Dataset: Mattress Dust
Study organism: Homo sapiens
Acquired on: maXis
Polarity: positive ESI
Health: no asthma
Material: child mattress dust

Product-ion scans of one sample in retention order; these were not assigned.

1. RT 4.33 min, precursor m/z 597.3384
595.3251	756
594.8127	391
594.3220	641
560.8074	345
560.3035	467
525.2927	437
177.1118	871
133.0862	999

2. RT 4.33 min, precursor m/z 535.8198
177.1163	600
166.0883	510
134.0892	436
133.0851	785
102.0699	999

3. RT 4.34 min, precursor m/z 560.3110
560.3090	999
558.2994	9
557.8062	30
557.2963	16
277.0913	8
240.1139	7
221.1387	7
188.1037	13
177.1122	18
166.0898	7
144.0767	34
133.0862	30

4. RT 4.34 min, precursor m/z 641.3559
641.3549	999
639.3491	29
638.8427	39
638.3516	26
625.3450	15
581.3182	9
569.3073	17
537.2888	10
525.2911	13
481.2675	16
437.2423	10
349.1789	22
305.1582	9
133.0858	23

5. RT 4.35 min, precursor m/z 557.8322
556.2798	450
535.2859	565
287.1389	447
221.1326	379
188.1032	627
177.1114	878
166.0907	454
144.0759	999
133.0861	862

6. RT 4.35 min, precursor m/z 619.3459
619.3401	999
617.3345	50
616.8242	111
145.0845	45
133.0857	102

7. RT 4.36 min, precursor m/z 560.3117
560.3101	999
558.3024	22
557.8037	26
557.2988	51
177.1105	18
166.0886	22
144.0765	33
133.0870	32

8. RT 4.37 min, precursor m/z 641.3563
641.3552	999
639.3475	72
638.8539	37
638.3421	57
525.2917	57
481.2651	44
450.2536	31
449.2298	33
177.1133	46
133.0861	39

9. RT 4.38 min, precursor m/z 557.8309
221.1350	315
155.0995	268
133.0853	999
102.0672	349

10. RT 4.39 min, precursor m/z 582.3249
582.3228	999
580.8240	10
580.3174	16
579.8242	14
579.3136	29
331.1698	9
188.1025	11
177.1115	12
166.0893	17
144.0754	12
133.0861	33

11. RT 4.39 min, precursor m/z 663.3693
663.3641	999
661.8683	28
661.3672	49
660.8634	47
660.3574	38
581.3104	15
526.2878	18
525.2867	19
481.2620	21
437.2321	18
349.1797	18
166.0868	19

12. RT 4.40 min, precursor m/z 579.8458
557.2977	295
221.1350	596
188.1002	467
177.1120	999
166.0875	654
144.0740	902
134.0908	356
133.0835	843

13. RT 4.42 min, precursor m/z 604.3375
604.3350	999
602.3270	16
601.8293	22
601.3268	14
188.1001	12
177.1108	17
166.0878	21
144.0758	31
133.0849	39

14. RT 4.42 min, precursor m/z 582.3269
582.3229	999
580.3111	37
579.8156	32
579.3256	31
177.1112	67
155.0996	30
146.0933	32
144.0754	30
133.0842	101

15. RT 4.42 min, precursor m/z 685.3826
685.3795	999
683.8480	23
683.3699	19
682.8847	67
682.3671	78
569.3221	20
144.0766	26
133.0853	35

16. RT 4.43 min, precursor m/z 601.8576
569.3084	167
391.1646	154
277.0960	166
254.1387	156
232.1259	172
218.0945	136
210.1128	197
199.0928	148
188.1019	143
177.1116	392
166.0892	999
145.0814	135
144.0762	944
133.0846	633

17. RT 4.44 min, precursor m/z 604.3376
604.3350	999
602.3235	16
601.8207	19
601.3253	28
221.1422	17
188.1069	20
177.1129	27
144.0744	20
133.0857	39

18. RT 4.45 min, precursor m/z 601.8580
221.1349	446
210.1151	443
177.1080	523
166.0888	659
144.0772	709
133.0857	999

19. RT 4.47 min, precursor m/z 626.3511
626.3506	999
624.3494	16
623.8503	17
623.3414	19
331.1795	9
221.1356	10
210.1146	6
188.1010	11
177.1098	20
166.0896	20
144.0767	27
133.0849	19

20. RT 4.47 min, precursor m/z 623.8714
601.8136	131
240.1097	190
233.0710	122
221.1387	212
188.1012	134
177.1109	509
175.0986	130
166.0881	728
144.0764	757
134.0939	130
133.0850	999

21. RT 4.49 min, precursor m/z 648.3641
648.3646	999
646.3505	15
645.8541	19
645.3592	21
265.1629	7
221.1392	10
188.1026	10
177.1106	27
166.0904	9
144.0751	45
133.0864	39

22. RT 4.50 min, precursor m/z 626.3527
626.3500	999
623.3517	41
177.1108	67
155.0975	31
146.0888	32
144.0779	36
133.0852	121
102.0660	35

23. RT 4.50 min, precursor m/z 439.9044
439.9037	753
438.2351	999
437.8979	761
277.0951	390
262.1245	160
251.0858	197
240.1123	206
233.0709	397
207.0542	200
189.0430	195
177.1119	156
152.0541	166
145.0202	150
144.0754	166

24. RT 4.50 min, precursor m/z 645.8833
437.2372	137
393.2078	130
232.1307	167
221.1398	278
210.1188	285
188.1036	394
177.1131	511
166.0908	728
144.0751	999
133.0849	742

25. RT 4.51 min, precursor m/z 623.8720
265.1666	522
177.1091	502
166.0899	595
144.0769	531
133.0865	999
124.0773	410
102.0677	312

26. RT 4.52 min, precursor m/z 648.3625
648.3614	999
646.3707	16
646.3420	19
645.8594	15
645.3618	21
177.1107	46
166.0887	38
144.0743	27
133.0856	24

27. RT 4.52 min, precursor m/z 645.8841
188.1009	504
177.1103	737
166.0885	625
144.0764	594
133.0855	999
124.0815	363

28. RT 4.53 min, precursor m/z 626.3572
626.3498	999
133.0851	58

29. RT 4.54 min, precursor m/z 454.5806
452.9106	999
321.1207	706
277.0954	553
262.1266	315
251.0811	452
233.0686	904
196.0837	434
189.0440	415
177.1088	373
166.0907	296
145.0192	423
144.0750	505
133.0838	383

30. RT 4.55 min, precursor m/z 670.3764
670.3751	999
668.3694	15
667.8636	23
667.3723	34
243.1154	19
221.1408	31
188.1008	28
177.1112	41
166.0903	34
144.0767	29
133.0857	39

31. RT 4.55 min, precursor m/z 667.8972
254.1460	403
221.1396	424
188.1021	788
177.1123	689
166.0860	494
144.0770	642
133.0844	999

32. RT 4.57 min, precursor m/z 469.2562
469.2539	999
467.2480	396
375.1975	93
277.0952	179
251.0774	103
233.0704	143
218.1020	122
207.0545	120
189.0425	192
177.1110	140
174.0727	132
166.0898	94
144.0735	95
133.0859	170

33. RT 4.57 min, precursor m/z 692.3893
692.3870	999
689.8892	24
689.3821	54
232.1335	13
188.1026	15
177.1105	25
166.0888	20
144.0777	27
133.0860	38

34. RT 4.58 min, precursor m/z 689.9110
667.3742	219
254.1359	229
199.0899	301
188.1032	421
177.1098	600
166.0875	708
144.0761	557
133.0860	999

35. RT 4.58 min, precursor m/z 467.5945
321.1208	339
277.0959	999
240.1118	425
233.0682	535
207.0519	251
196.0846	768
189.0453	425
188.1015	264
177.1106	587
174.0733	328
152.0658	343
145.0194	312
144.0746	339
133.0857	530

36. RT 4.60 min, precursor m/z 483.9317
483.9288	999
482.2588	366
481.9228	561
321.1220	70
277.0921	77
254.1725	100
251.0801	95
233.0675	119
218.0993	72
189.0412	122
188.1020	76
177.1100	97
144.0758	200
133.0843	104

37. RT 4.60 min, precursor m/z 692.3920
692.3862	999
690.3720	50
689.8746	51
177.1122	85
155.0976	106
146.0902	59
133.0854	119
102.0652	52

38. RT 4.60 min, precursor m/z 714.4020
714.4003	999
711.9001	44
711.3794	25
221.1396	30
210.1131	17
188.1029	37
177.1082	22
166.0872	70
144.0770	62
133.0841	43

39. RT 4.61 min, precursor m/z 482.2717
467.2487	475
347.1670	404
277.0955	388
265.1669	411
251.0766	437
233.0695	565
218.0977	626
189.0431	782
188.0984	508
177.1117	999
166.0867	406
144.0743	455
133.0849	713
131.0581	511

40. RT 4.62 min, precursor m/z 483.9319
483.9289	999
482.2549	447
481.9238	665
481.2728	111
303.1155	111
277.1011	180
233.0689	210
218.0974	128
210.1119	128
196.0841	163
177.1107	165
166.0873	156
144.0748	140
133.0854	219

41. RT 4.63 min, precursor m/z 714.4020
714.3986	999
177.1091	94
166.0882	115
144.0788	52
133.0845	98

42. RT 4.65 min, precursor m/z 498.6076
498.6058	999
496.9352	475
496.6016	583
482.2757	89
277.0973	204
262.1280	113
233.0680	263
232.1264	76
218.0978	98
189.0418	159
177.1122	114
166.0905	94
144.0756	264
133.0875	357

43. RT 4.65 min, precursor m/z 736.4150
736.4144	999
188.0966	54
144.0759	113
133.0856	75

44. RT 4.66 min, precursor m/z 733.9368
177.1096	695
175.0995	459
166.0857	999
144.0765	558
133.0862	930

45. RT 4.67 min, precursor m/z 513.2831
513.2800	999
511.6105	449
511.2756	437
496.5967	59
331.1755	58
277.0968	56
251.0773	55
240.1146	91
233.0699	111
188.1018	87
177.1095	117
166.0893	110
144.0773	158
133.0844	106

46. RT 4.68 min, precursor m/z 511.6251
321.1265	319
284.1401	319
277.0945	747
240.1102	340
233.0657	359
232.1211	374
210.1187	477
189.0456	376
188.0999	363
177.1119	999
174.0708	363
166.0879	437
144.0763	568
133.0857	815

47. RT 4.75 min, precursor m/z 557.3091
557.3074	999
555.6363	217
555.2998	261
525.2803	35
277.0889	51
240.1098	37
210.1160	33
196.0850	30
188.1009	42
177.1112	68
174.0747	44
166.0884	58
144.0744	98
133.0880	56

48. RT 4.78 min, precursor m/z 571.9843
571.9803	999
570.3056	213
569.9740	185
555.6263	26
277.0948	43
233.0725	34
221.1319	51
210.1148	28
188.0984	57
177.1104	122
166.0900	102
144.0766	113
133.0847	90
111.0412	27

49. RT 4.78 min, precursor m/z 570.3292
555.3093	236
525.2735	246
321.1200	288
276.1514	248
233.0686	472
221.1337	496
210.1166	242
188.1017	599
177.1126	793
166.0898	999
144.0766	958
133.0856	920
131.0574	240

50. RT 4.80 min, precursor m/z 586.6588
586.6568	999
584.9888	219
584.6511	233
331.1699	46
243.1189	44
233.0671	47
221.1356	59
218.0981	42
210.1158	65
188.1032	99
177.1115	93
166.0900	107
144.0760	136
133.0845	115

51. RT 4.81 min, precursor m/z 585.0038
287.1457	294
276.1577	299
254.1390	262
232.1285	999
221.1391	286
210.1121	458
188.1045	475
177.1115	646
175.0920	296
166.0886	842
144.0755	825
133.0840	622
124.0747	318

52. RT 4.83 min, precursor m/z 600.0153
525.2861	253
221.1335	244
188.1019	257
177.1102	882
166.0887	428
144.0760	999
133.0853	705

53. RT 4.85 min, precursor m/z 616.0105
616.0131	999
614.3360	114
614.0089	115
287.1500	30
243.1201	30
240.1154	31
232.1273	32
210.1132	34
188.1019	134
177.1109	51
166.0904	99
144.0744	53
133.0859	100

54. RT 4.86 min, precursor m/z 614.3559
254.1441	446
221.1391	223
210.1146	244
188.1018	678
177.1108	999
166.0900	926
144.0795	793
133.0852	897

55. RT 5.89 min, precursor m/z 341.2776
301.1288	41
241.2335	154
240.2313	999
183.1762	123

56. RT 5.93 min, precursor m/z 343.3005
242.2381	56
241.2362	670
240.7434	112
240.2354	999
184.1767	30
183.1742	307
165.1639	23
123.1170	21
109.1014	77
95.0857	52

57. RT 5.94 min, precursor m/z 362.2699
356.2735	31
355.2637	72
353.2476	71
337.2550	33
335.2438	27
314.1994	28
307.2708	434
296.1901	37
274.1625	26
262.2145	213
241.2333	115
240.2309	999
183.1727	63
126.0518	104

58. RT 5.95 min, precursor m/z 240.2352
240.2325	999
183.1716	102
165.1583	41
140.9884	41
126.9773	44
109.0996	77
95.0857	71

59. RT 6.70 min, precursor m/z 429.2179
429.2153	999
401.1816	66
400.1803	78
342.1277	42
341.1316	173
328.1410	58
327.1487	51
323.1232	115
305.1069	109
297.2413	41
190.9550	51
172.9438	95
154.9293	181
136.9198	181

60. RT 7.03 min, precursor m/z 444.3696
444.3681	215
355.1464	53
326.2763	239
325.2731	999
154.9305	83
137.1355	52
136.9206	89
109.1007	45

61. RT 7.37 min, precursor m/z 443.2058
443.2063	999
437.1937	66
371.6980	39
363.2472	120
325.2773	89
195.0585	77
193.0627	53
175.0540	48
142.9373	184

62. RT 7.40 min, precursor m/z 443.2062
443.2058	999
419.1802	91
401.1747	57
370.2030	65
363.2472	130
361.1873	43
326.2779	46
195.0594	59
142.9382	290

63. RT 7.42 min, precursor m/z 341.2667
327.3062	59
326.3017	150
285.2388	116
283.2815	157
282.2787	999

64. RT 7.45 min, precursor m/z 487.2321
487.2318	999
438.1894	33
437.1867	81
420.1813	91
419.1776	275
407.2750	68
401.1660	157
383.2734	30
383.1560	173
367.2801	56
366.1417	55
365.1439	69
195.0615	44
142.9372	125

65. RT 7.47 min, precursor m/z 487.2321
487.2286	999
438.1977	50
437.1849	179
420.1782	144
419.1747	527
407.2723	67
402.1677	61
401.1646	204
384.1564	72
383.1558	224
367.2804	87
366.1509	76
365.1443	309
142.9364	105

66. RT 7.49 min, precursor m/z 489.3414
489.3399	999
487.2292	158
437.1888	69
420.1841	30
419.1776	149
403.1734	23
402.1715	23
401.1652	61
385.1636	15
384.1609	31
383.1550	78
365.1483	73
142.9400	16
133.0858	15

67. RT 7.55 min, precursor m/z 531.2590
531.2553	999
529.3521	33
451.3026	42
412.3055	37
411.3063	97
383.1504	36
142.9363	52

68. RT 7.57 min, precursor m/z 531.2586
531.2548	999
451.2997	59
411.3071	200
142.9358	51

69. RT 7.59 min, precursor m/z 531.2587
531.2594	999
451.2997	62
411.3072	106
142.9383	53

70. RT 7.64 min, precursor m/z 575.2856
575.2847	999
496.3300	36
495.3270	66
456.3347	32
455.3323	80

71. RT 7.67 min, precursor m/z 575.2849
575.2847	999
573.2634	14
495.3260	27
457.3488	14
456.3437	11
455.3391	63

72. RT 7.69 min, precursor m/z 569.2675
569.2670	999
490.3136	149
489.3112	460
446.2830	52
445.2904	66
277.0987	124
251.0791	84
233.0701	140
207.0547	73

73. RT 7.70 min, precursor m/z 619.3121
619.3120	999
615.8856	30
539.3559	23
499.3607	101
265.0976	20

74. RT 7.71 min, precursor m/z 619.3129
619.3116	999
540.3575	11
539.3496	17
501.3668	7
500.3650	35
499.3630	95
309.1272	5
239.0867	7
142.9370	8

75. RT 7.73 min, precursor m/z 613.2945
613.2930	999
535.3429	39
534.3419	156
533.3371	435
490.3185	77
489.3050	155
445.2814	80
401.2586	33
303.1092	46
277.0951	103
251.0781	86
233.0686	71
189.0442	65

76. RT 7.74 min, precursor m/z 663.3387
663.3360	999
583.3782	7
563.4067	8
544.3889	12
543.3877	45

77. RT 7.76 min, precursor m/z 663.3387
663.3364	999
661.4578	6
583.3774	7
563.3906	6
562.4047	6
561.3990	5
544.3914	18
543.3873	49

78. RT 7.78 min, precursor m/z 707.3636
707.3618	999
606.4274	13
605.4278	14
587.4109	19

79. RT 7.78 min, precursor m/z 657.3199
657.3228	544
578.3751	70
577.3586	135
562.4009	214
561.3964	999
533.3319	36
259.0911	38
251.0771	61
233.0683	70

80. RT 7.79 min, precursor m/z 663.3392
663.3380	999
583.3805	8
563.4078	11
545.3834	9
544.3909	16
543.3854	56
371.1649	11

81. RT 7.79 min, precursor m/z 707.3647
707.3649	999
705.3509	6
608.4215	8
607.4373	19
606.4346	12
605.4304	18
588.4305	6
587.4056	22

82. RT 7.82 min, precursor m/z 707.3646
707.3645	999
647.4268	8
607.4332	10
606.4263	13
605.4278	17
588.4196	15
587.4082	35
337.2083	6

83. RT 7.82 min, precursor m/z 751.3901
751.3879	999
749.4423	15
651.4705	22
650.4569	17
649.4606	19
631.4474	23

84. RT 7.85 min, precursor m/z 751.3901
751.3906	999
749.4702	13
652.4665	17
651.4576	25
650.4538	23
649.4617	19
632.4421	14
631.4370	22
402.3632	20
283.2652	21

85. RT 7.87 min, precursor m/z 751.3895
751.3907	999
651.4564	20
650.4484	29
649.4433	12
631.4426	17
402.3563	20
283.2575	11

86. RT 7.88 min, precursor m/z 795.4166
795.4161	999
695.4815	30
694.4886	45
693.4745	18
675.4803	26
283.2628	14

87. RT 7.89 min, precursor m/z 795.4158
795.4132	999
694.4741	22
693.4496	27

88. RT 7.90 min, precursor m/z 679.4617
679.4598	999

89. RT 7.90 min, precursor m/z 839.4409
839.4398	999

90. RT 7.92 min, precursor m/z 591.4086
591.4070	999

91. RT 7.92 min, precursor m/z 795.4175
795.4141	999
695.4824	46
283.2591	71
